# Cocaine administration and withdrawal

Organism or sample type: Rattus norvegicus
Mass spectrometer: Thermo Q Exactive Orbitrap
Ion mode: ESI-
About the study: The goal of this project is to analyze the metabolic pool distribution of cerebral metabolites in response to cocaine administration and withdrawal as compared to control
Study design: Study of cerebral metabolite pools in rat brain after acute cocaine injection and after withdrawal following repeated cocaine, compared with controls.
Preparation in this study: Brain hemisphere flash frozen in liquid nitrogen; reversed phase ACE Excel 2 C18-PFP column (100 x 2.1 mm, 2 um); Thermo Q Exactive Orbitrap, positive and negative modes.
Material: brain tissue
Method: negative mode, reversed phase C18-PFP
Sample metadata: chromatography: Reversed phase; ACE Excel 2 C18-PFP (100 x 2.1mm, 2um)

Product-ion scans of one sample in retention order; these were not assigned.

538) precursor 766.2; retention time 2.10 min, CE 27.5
strong (>30%): 735.2 747.9 748.5 756.9
medium (5-30%): 726.1 736.0 739.2 744.2 747.2 757.5
weak (<5%): 333.1 437.9 590.5 673.5 675.1 692.3 726.8 733.7 742.3 750.3

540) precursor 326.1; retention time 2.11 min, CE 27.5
strong (>30%): 236.1 278.0
medium (5-30%): 164.1 266.0
weak (<5%): 101.0 161.0 206.0 308.0

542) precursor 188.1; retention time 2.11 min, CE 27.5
strong (>30%): 144.0

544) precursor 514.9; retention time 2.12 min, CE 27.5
strong (>30%): 187.9 326.0
medium (5-30%): 164.1 236.0
weak (<5%): 144.0 278.1

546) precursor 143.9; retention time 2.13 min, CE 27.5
strong (>30%): 143.9

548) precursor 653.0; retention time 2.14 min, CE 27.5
strong (>30%): 326.1
medium (5-30%): 236.0 278.0

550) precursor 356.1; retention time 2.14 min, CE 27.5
strong (>30%): 194.1

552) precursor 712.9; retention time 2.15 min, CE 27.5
strong (>30%): 356.1

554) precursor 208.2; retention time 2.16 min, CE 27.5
strong (>30%): 164.1
medium (5-30%): 120.0 121.1 146.0 190.0
weak (<5%): 119.0 145.1 189.0

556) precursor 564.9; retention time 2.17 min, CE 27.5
strong (>30%): 356.1
weak (<5%): 194.1

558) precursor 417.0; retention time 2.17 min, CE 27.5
strong (>30%): 208.0

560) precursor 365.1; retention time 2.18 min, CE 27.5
strong (>30%): 275.0
medium (5-30%): 203.2 305.0 317.2
weak (<5%): 245.2 287.1 347.0
